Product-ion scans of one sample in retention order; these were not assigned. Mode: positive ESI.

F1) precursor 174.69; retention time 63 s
m/z = 174.85 174.70 157.20 156.71 142.75 140.74 139.74 138.73 136.98 133.76 128.85 122.75 120.76 120.74 97.80 91.52 90.24 65.34 59.97 57.64 48.32
Relative intensity = 26 100 11 57 32 31 24 52 17 33 14 51 27 34 27 25 25 23 18 24 24

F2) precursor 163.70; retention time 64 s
m/z = 156.71 152.71 147.04 146.86 142.76 142.73 141.93 134.76 134.26 133.76 125.27 124.77 121.89 120.87 119.97 115.81 113.86 112.81 106.79 98.30 88.81 87.76
Relative intensity = 21 24 16 9 23 26 9 25 43 100 24 37 7 16 23 23 17 24 50 29 43 25

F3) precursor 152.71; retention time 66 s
m/z = 152.71 134.73 129.41 125.58 119.40 117.74 116.75 107.79 90.91
Relative intensity = 83 100 52 41 17 35 36 22 56

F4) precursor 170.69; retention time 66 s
m/z = 170.69 163.70 152.70 134.76 134.72 133.76 131.80 125.89 124.77 122.85 118.74 117.74 116.75 114.79 108.99 97.80 90.76 88.81 81.02 77.08 75.04 51.51
Relative intensity = 30 70 93 38 60 74 34 36 41 26 50 32 100 29 32 25 25 30 32 37 28 39

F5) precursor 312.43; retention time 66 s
m/z = 312.43 309.42 296.44 295.45 277.45 276.46 271.75 263.75 258.47 254.47 236.53 230.58 219.72 217.57 202.62 184.79 184.06 180.75 152.09 140.52 136.70 105.96
Relative intensity = 35 32 29 30 42 28 24 13 100 35 46 46 29 30 46 30 15 40 14 36 40 29

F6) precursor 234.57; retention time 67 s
m/z = 234.57 230.56 204.57 200.61 199.61 193.06 192.83 186.64 185.63 180.63 175.17 168.81 168.71 166.74 152.70 139.71 115.79 113.55 101.79 97.83 72.99
Relative intensity = 100 55 50 45 44 23 56 51 46 51 57 32 46 68 91 46 58 44 51 44 18

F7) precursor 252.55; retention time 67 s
m/z = 252.54 235.57 234.57 218.59 216.59 213.58 210.02 208.10 200.61 198.61 191.60 180.63 177.79 166.85 166.65 165.64 158.68 152.84 138.75 114.52 102.91 60.26
Relative intensity = 28 39 100 28 33 24 14 26 33 58 19 22 18 13 26 21 27 18 29 20 18 21

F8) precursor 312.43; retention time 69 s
m/z = 308.89 296.45 294.45 290.44 281.47 281.44 278.45 276.47 266.06 260.99 260.51 260.50 260.48 258.48 256.11 247.50 237.49 215.54 196.76 180.76 147.88 120.90
Relative intensity = 45 42 80 40 80 48 62 100 42 36 43 45 51 70 31 43 42 45 41 43 47 51

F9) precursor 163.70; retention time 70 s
m/z = 150.58 145.72 143.76 138.71 121.88 116.74 97.80
Relative intensity = 5 51 52 38 31 39 100

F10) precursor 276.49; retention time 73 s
m/z = 273.84 254.49 248.55 236.57 220.87 217.63 214.58 200.61 199.61 198.62 183.62 180.65 164.66 162.68 158.67 156.82 152.72 136.87 63.68 47.25
Relative intensity = 51 46 47 52 11 53 48 54 46 51 48 58 58 48 48 35 100 14 48 50

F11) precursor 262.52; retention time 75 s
m/z = 252.56 234.57 229.53 216.59 214.57 208.75 200.60 194.59 170.68 157.77 155.92 146.72 137.83 135.76 134.73 134.17 132.46 130.80 124.77 93.08 82.07 53.08
Relative intensity = 51 100 40 91 53 48 37 40 38 43 38 46 40 44 42 41 51 60 57 47 38 52

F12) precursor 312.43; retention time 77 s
m/z = 312.42 296.44 296.15 294.45 278.47 276.46 272.45 269.48 263.96 251.48 243.47 240.54 238.90 235.58 234.58 233.52 216.12 210.75 206.70 177.77 170.80 115.82
Relative intensity = 86 54 10 100 41 73 41 68 48 48 41 55 46 40 42 40 53 30 43 42 32 40

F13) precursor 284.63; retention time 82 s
m/z = 284.82 270.49 269.48 267.63 262.52 260.50 254.51 244.53 240.56 234.51 234.07 228.70 203.77 200.62 195.15 194.60 191.83 185.80 173.65 159.82 158.82 146.83
Relative intensity = 49 73 100 42 45 48 47 43 49 45 40 34 47 56 35 49 38 43 58 45 52 45

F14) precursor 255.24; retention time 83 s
m/z = 252.55 241.06 236.57 235.56 234.57 232.56 219.58 216.59 200.60 198.66 198.61 191.63 182.65 174.70 168.78 156.17 144.61 135.85 130.79 122.92 111.86 104.90
Relative intensity = 57 30 29 38 71 32 31 56 30 33 100 37 35 32 30 32 37 31 36 42 38 27

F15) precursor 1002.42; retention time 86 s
m/z = 961.35 949.31 943.56 943.48 942.49 928.55 850.67 848.27 838.45 807.40 798.37 793.42 219.78 157.98 92.44
Relative intensity = 14 7 35 35 100 22 13 37 40 36 31 35 5 5 5

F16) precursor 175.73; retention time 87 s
m/z = 172.69 158.70 158.12 157.71 156.71 151.16 150.78 140.73 140.44 139.54 138.73 132.68 129.77 122.38 121.88 116.74 89.81 84.98 84.71 52.02
Relative intensity = 22 16 6 15 100 8 17 31 18 18 48 17 24 20 19 17 20 17 16 17

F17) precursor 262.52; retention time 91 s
m/z = 244.54 237.51 235.56 234.57 231.54 216.60 215.73 198.64 198.62 196.60 196.02 183.68 176.61 160.73 155.66 145.52 140.82 118.90 115.89 99.71
Relative intensity = 62 39 32 100 50 33 32 37 50 33 29 41 35 47 33 32 26 49 50 39

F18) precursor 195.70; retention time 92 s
m/z = 174.69 158.72 156.71 152.77 152.71 145.72 138.74 134.73 120.76 119.55 118.77 116.74 109.94 100.79 99.28 92.99 79.05 78.80 49.16
Relative intensity = 100 37 69 27 32 29 35 21 62 24 18 45 4 19 21 24 24 26 27

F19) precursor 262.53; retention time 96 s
m/z = 262.54 258.47 244.55 236.48 235.57 234.57 227.56 216.60 200.59 198.61 166.80 164.83 163.70 154.75 148.96 134.73 125.77 115.79 102.89
Relative intensity = 33 36 34 53 48 100 70 96 49 46 32 29 42 34 6 55 38 44 33

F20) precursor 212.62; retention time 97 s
m/z = 195.78 192.67 184.67 182.62 174.70 170.15 160.81 143.26 140.75 138.74 136.72 134.73 133.76 130.88 122.77 121.95 120.77 116.28 115.78 104.79 103.98 98.30
Relative intensity = 25 38 35 32 30 22 36 39 33 57 34 55 100 36 32 41 34 32 37 38 31 34

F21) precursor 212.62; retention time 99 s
m/z = 212.59 172.69 163.69 161.70 158.82 147.18 144.25 142.75 138.74 135.76 133.76 127.76 125.07 124.86 122.77 116.75 113.79 106.87 97.80 95.42 82.49
Relative intensity = 44 56 47 44 34 49 51 52 52 48 100 57 30 25 99 53 52 48 48 49 49

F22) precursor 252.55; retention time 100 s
m/z = 252.54 237.83 236.57 236.55 235.80 235.28 234.57 216.59 204.08 200.61 198.64 198.61 196.63 184.68 183.19 172.69 167.64 162.68 150.72 130.79 119.91 107.75
Relative intensity = 22 7 18 19 6 11 100 21 13 11 11 23 11 12 10 12 13 11 12 11 11 14

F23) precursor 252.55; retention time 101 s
m/z = 252.55 236.56 235.57 235.55 234.57 216.58 200.60 199.60 198.61 192.14 182.78 181.62 173.68 165.16 142.73 137.35 137.13 130.88 125.49 116.75 109.02 58.18
Relative intensity = 26 52 56 20 100 56 36 33 64 22 20 22 22 26 20 22 18 18 22 26 14 22

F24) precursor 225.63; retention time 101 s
m/z = 200.93 198.63 196.60 184.67 184.65 177.62 174.70 166.69 156.72 152.71 138.74 134.83 122.92 122.19 120.76 116.79 104.91 104.79 97.81 71.69
Relative intensity = 21 35 28 27 31 33 100 40 36 29 35 25 21 27 30 27 37 34 29 31

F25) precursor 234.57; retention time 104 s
m/z = 234.57 232.60 218.58 216.59 205.10 200.62 198.61 197.09 192.11 184.66 183.83 168.71 168.66 168.17 167.58 164.62 154.65 150.67 138.74 134.72 116.28 104.88
Relative intensity = 56 35 29 100 38 43 100 40 31 30 19 41 42 46 35 36 35 35 29 65 35 58

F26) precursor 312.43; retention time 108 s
m/z = 300.92 294.44 278.48 278.46 276.65 273.19 259.49 258.49 253.98 245.48 242.51 240.74 238.51 235.52 234.53 232.67 232.54 231.01 230.57 210.58 193.78 82.85
Relative intensity = 58 100 37 52 41 69 80 57 60 42 61 38 55 50 47 46 42 78 39 46 41 41

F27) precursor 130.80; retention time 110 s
m/z = 120.54 116.75 116.57 96.68 69.93 53.78
Relative intensity = 7 100 45 39 51 39

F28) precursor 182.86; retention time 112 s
m/z = 172.90 172.68 169.81 156.71 147.97 143.25 143.05 142.75 138.76 134.26 133.76 125.27 124.77 120.76 116.74 115.78 106.79 101.78 97.81 96.04 61.02 47.41
Relative intensity = 11 33 21 51 17 39 8 100 34 32 99 37 68 34 29 32 72 33 55 37 19 34

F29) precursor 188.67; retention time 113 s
m/z = 188.70 177.68 174.69 170.69 168.80 152.71 147.74 142.75 140.73 135.72 134.72 128.76 122.79 122.76 116.79 80.27
Relative intensity = 41 33 37 28 27 55 53 42 66 44 44 35 9 100 50 16

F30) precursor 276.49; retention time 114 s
m/z = 242.86 236.57 234.57 230.56 229.58 222.63 216.60 212.57 209.60 198.62 197.61 194.59 184.67 170.69 152.71 146.00 134.73 104.90 101.05 100.94 62.96 54.81
Relative intensity = 11 41 100 38 31 41 55 36 50 49 29 37 29 52 34 38 39 49 8 27 46 41

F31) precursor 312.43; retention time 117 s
m/z = 312.43 308.76 295.45 294.68 294.44 293.44 290.44 286.46 278.46 276.46 273.47 258.49 257.56 225.53 212.27 198.61 172.21 162.68 155.99 155.21 128.85 77.50
Relative intensity = 83 22 83 37 90 46 59 47 83 60 45 100 55 50 45 46 46 50 33 56 31 73

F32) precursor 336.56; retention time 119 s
m/z = 314.41 304.44 297.92 284.03 279.46 278.46 276.73 276.47 275.46 270.49 252.51 245.48 242.53 223.78 223.64 194.63 192.58 183.62 147.64 138.82 125.86 101.79
Relative intensity = 100 95 75 67 89 98 75 65 87 73 85 76 85 71 80 60 75 98 93 80 40 71

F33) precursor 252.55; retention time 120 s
m/z = 252.54 234.57 223.63 218.59 217.60 216.59 200.61 199.61 198.61 194.13 193.59 186.62 185.63 185.46 184.16 179.12 164.67 159.81 140.21 137.74 105.91 75.10
Relative intensity = 49 100 24 35 31 43 21 21 35 18 23 20 20 24 23 21 19 24 22 22 19 17

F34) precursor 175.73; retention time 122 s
m/z = 175.80 175.70 158.72 156.71 154.74 139.72 138.95 138.73 131.70 122.75 120.78 116.78 116.74 115.80 107.91 106.99 100.79 98.11 86.02 78.61 72.83
Relative intensity = 18 24 23 100 21 32 6 64 20 34 23 28 20 21 18 11 22 21 18 22 21

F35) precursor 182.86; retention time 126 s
m/z = 158.16 156.71 142.76 138.74 133.76 126.77 124.77 120.76 119.50 116.74 116.28 115.78 106.79 97.81 97.80 88.81 56.20
Relative intensity = 7 42 35 28 100 35 49 44 25 27 28 58 58 32 61 38 30

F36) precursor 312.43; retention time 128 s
m/z = 308.41 307.40 304.37 296.44 294.44 294.28 291.45 279.08 276.46 270.49 267.06 263.49 260.47 258.49 246.50 242.53 236.52 220.54 210.58 156.99 133.85 126.34
Relative intensity = 46 41 44 85 100 36 42 34 48 49 59 41 46 44 50 42 54 51 49 44 36 59

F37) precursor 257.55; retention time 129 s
m/z = 254.55 252.54 236.57 235.56 234.57 216.58 216.04 202.64 202.60 201.63 200.60 196.60 166.38 148.78 118.69 116.74 79.79
Relative intensity = 40 64 100 76 50 43 45 44 41 52 38 34 32 51 43 31 32

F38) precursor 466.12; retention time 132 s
m/z = 456.13 445.12 430.18 410.18 388.23 370.28 368.29 360.80 351.97 351.65 351.30 350.31 348.24 339.66 320.61 288.46 280.48 266.49 264.65 256.47 228.66 132.87
Relative intensity = 41 65 34 42 32 36 100 54 35 44 30 42 47 35 32 53 42 35 51 47 43 44

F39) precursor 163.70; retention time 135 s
m/z = 152.71 150.37 142.76 138.73 138.23 138.21 134.26 133.77 116.74 100.77 98.30 97.80 95.49 88.81 82.90 46.12
Relative intensity = 23 21 64 100 20 16 44 94 37 28 42 46 39 34 31 20

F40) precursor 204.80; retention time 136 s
m/z = 191.63 180.64 176.70 174.72 174.70 169.09 156.72 156.67 146.74 138.74 128.75 127.74 125.82 114.37 111.06 106.77 105.41 69.63 49.93
Relative intensity = 52 47 51 47 100 17 51 58 55 54 56 57 57 59 28 61 52 51 9

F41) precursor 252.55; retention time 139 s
m/z = 252.55 236.60 236.57 235.58 234.57 218.58 217.57 216.59 199.63 198.61 198.57 194.60 182.14 178.12 176.65 166.76 163.70 162.19 145.64 128.96 118.89 107.10
Relative intensity = 35 17 19 17 100 21 17 35 21 57 19 26 20 19 18 20 18 16 22 16 19 21

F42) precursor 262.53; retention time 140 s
m/z = 244.54 236.57 234.58 226.56 219.14 218.61 216.59 214.59 208.06 201.76 200.62 198.62 182.64 180.63 166.71 158.10 151.72 143.76 137.91 134.73 126.87 115.78
Relative intensity = 37 40 70 36 10 42 100 42 38 31 47 59 26 33 38 33 49 34 38 35 42 31

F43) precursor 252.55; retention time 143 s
m/z = 252.57 252.55 237.01 236.59 236.57 234.58 232.48 218.58 216.59 214.59 212.88 198.61 195.23 192.16 192.13 190.43 165.53 149.67 146.67 142.78 97.09 71.21
Relative intensity = 35 23 11 19 18 100 15 18 23 15 11 60 12 11 16 20 19 17 19 16 14 16

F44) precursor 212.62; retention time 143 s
m/z = 193.22 192.82 180.70 174.70 154.70 144.21 142.76 141.57 133.77 132.74 130.17 124.77 118.75 116.29 115.78 112.91 106.79 97.80 88.81 81.51
Relative intensity = 8 15 19 21 22 21 41 19 100 20 20 59 24 28 69 8 25 25 23 25

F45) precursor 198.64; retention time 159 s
m/z = 192.67 178.69 176.69 174.69 166.69 157.71 156.71 152.71 141.73 140.73 138.73 134.73 121.75 120.76 119.77 111.86 93.02 90.30
Relative intensity = 18 18 49 100 18 24 69 28 44 45 42 38 23 33 23 24 16 23

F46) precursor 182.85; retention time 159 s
m/z = 174.71 156.71 138.73 137.23 136.12 133.76 130.75 124.77 121.83 118.64 115.79 112.45 107.29 106.79 101.02 97.80 89.85 87.57
Relative intensity = 33 37 100 52 11 82 38 42 44 40 32 37 42 67 37 69 40 39

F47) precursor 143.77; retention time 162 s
m/z = 138.73 135.67 134.73 133.76 124.78 116.74 106.79 103.84 98.30 97.80 89.80 88.81 61.06
Relative intensity = 83 26 69 45 83 20 57 100 37 40 41 49 48

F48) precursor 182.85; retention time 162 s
m/z = 174.70 173.70 172.84 172.79 163.99 156.71 156.45 142.75 137.01 136.73 134.00 133.77 132.41 120.77 120.75 116.91 116.78 115.78 106.79 97.80 92.24 77.53
Relative intensity = 55 81 22 15 47 65 45 100 10 65 22 47 51 54 46 15 60 74 65 47 46 53

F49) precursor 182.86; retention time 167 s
m/z = 165.84 164.70 164.18 163.70 156.71 145.76 142.76 138.74 136.72 134.73 133.78 133.76 133.74 128.73 124.77 120.76 115.78 101.92 98.90 94.90 88.81 78.90
Relative intensity = 10 21 7 21 33 23 56 33 23 39 22 61 23 22 35 23 100 7 19 20 31 18

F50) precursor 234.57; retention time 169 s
m/z = 234.57 232.49 218.57 216.59 212.62 200.61 198.61 196.63 187.12 172.95 170.81 167.65 157.80 156.18 152.71 149.78 146.68 144.71 130.79 113.37 97.83
Relative intensity = 100 31 29 68 29 40 45 28 50 30 32 53 28 53 35 33 32 43 34 47 31

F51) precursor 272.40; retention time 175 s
m/z = 270.75 261.00 258.60 242.06 234.58 233.73 229.90 210.60 207.75 200.71 198.67 194.66 191.63 168.83 161.82 146.24 138.85 128.79 123.81 119.89 69.60 46.46
Relative intensity = 47 56 46 55 45 47 58 53 49 47 46 49 49 50 49 45 45 48 52 100 58 46

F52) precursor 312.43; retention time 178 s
m/z = 312.43 296.44 294.45 276.50 269.48 258.49 247.60 244.47 224.73 224.55 222.57 183.82 168.65 148.95 148.50 144.86 139.48 123.76 108.89 101.85 90.03 45.34
Relative intensity = 46 49 100 41 70 90 50 51 41 51 45 37 40 23 39 32 40 40 33 43 50 42

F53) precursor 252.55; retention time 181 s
m/z = 252.54 235.56 234.57 217.59 207.77 201.59 199.63 199.61 198.61 191.52 182.61 180.09 176.20 174.70 169.38 163.69 154.68 145.78 136.98 124.83 119.89 98.82
Relative intensity = 41 29 75 41 38 30 46 61 100 32 30 35 35 29 29 37 29 35 34 35 24 29

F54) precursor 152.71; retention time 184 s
m/z = 152.71 136.76 134.83 134.73 118.74 116.87 116.74 112.80 104.95
Relative intensity = 43 12 52 36 52 41 100 42 33

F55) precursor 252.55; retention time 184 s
m/z = 252.55 250.57 239.53 236.55 234.57 230.56 224.54 217.58 216.59 208.59 203.14 199.61 198.60 197.05 181.63 174.79 174.21 154.15 142.86 125.93 119.89 111.93
Relative intensity = 36 22 25 20 100 19 24 24 19 23 23 25 30 20 23 19 20 25 21 26 21 21

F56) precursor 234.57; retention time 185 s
m/z = 234.57 227.13 218.59 216.59 210.11 200.60 198.61 191.63 182.64 176.16 175.63 168.71 165.68 159.75 154.04 152.71 134.73 132.70 130.11 106.04 97.84 91.72
Relative intensity = 78 29 81 50 42 47 43 100 51 57 52 71 53 42 36 39 44 55 31 21 51 43

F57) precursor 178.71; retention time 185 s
m/z = 176.69 162.69 158.72 156.72 153.70 152.71 148.82 140.73 139.55 128.84 124.77 123.88 120.78 120.76 116.74 114.82 106.80 97.83 93.92
Relative intensity = 41 39 39 44 25 35 46 65 5 34 100 48 12 35 41 25 13 46 41

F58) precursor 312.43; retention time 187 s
m/z = 296.44 294.45 287.95 281.93 278.46 277.46 276.46 262.51 260.49 257.47 250.51 231.66 230.56 227.08 224.75 224.54 190.87 143.77 137.86 109.90 97.65 96.62
Relative intensity = 45 100 52 53 43 62 53 63 60 55 54 46 52 42 51 63 47 50 43 51 48 45

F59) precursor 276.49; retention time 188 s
m/z = 274.67 242.05 236.56 235.56 234.57 233.53 216.59 212.22 206.68 202.16 198.61 186.60 174.79 170.65 165.77 160.73 156.74 134.72 116.74 110.84 86.94 78.67
Relative intensity = 37 30 27 40 100 43 55 33 35 28 39 31 32 30 51 29 27 37 31 30 26 36

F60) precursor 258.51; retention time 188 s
m/z = 254.55 253.54 237.56 234.57 219.59 216.59 199.03 198.61 194.59 188.57 184.79 183.69 182.66 142.76 133.29 129.23 128.79 124.77 109.90 108.90 72.03
Relative intensity = 54 35 40 36 37 44 14 100 60 34 20 41 37 34 46 34 34 34 34 25 34

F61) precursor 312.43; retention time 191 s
m/z = 312.43 296.44 295.46 294.45 284.44 277.46 276.46 258.47 253.50 251.52 242.05 237.55 233.52 225.06 214.59 207.76 206.74 204.09 196.03 167.48 154.76 119.89
Relative intensity = 46 53 42 94 42 47 100 42 59 44 49 44 48 77 48 53 48 66 48 48 56 64

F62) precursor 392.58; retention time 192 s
m/z = 392.64 392.58 354.32 345.84 340.82 332.32 320.46 316.65 316.33 309.40 287.49 255.49 245.77 242.06 239.65 225.04 222.69 215.73 194.63 167.74 148.80 148.78
Relative intensity = 5 100 6 7 5 6 5 5 6 7 6 6 5 5 8 7 6 4 7 7 5 16

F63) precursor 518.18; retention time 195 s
m/z = 518.45 518.41 497.43 491.12 472.10 457.13 450.77 447.01 441.77 432.78 428.18 401.59 387.60 347.49 338.68 335.73 332.66 329.94 325.40 300.70 294.45 224.74
Relative intensity = 56 67 49 47 42 48 100 38 49 43 52 52 41 38 39 43 45 46 54 40 55 46

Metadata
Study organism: Bryozoans and Tunicates
Instrument: maXis
Preparation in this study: Extracted with ethyl acetate and methanol; UPLC-MS/MS on a Bruker maXis qTOF.
Study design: Benthic interaction samples (mostly bryozoans and tunicates) were collected from ARMS plates in Moorea.
Sample: extract: ethyl acetate and methanol; setting: ARMS plates, Moorea, Pacific Ocean; method: UPLC-MS/MS qTOF maXis
Data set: Moorea Interactions 2014 UPLC-MS/MS qTOF Maxis
Keywords: Test complete submission
Accession: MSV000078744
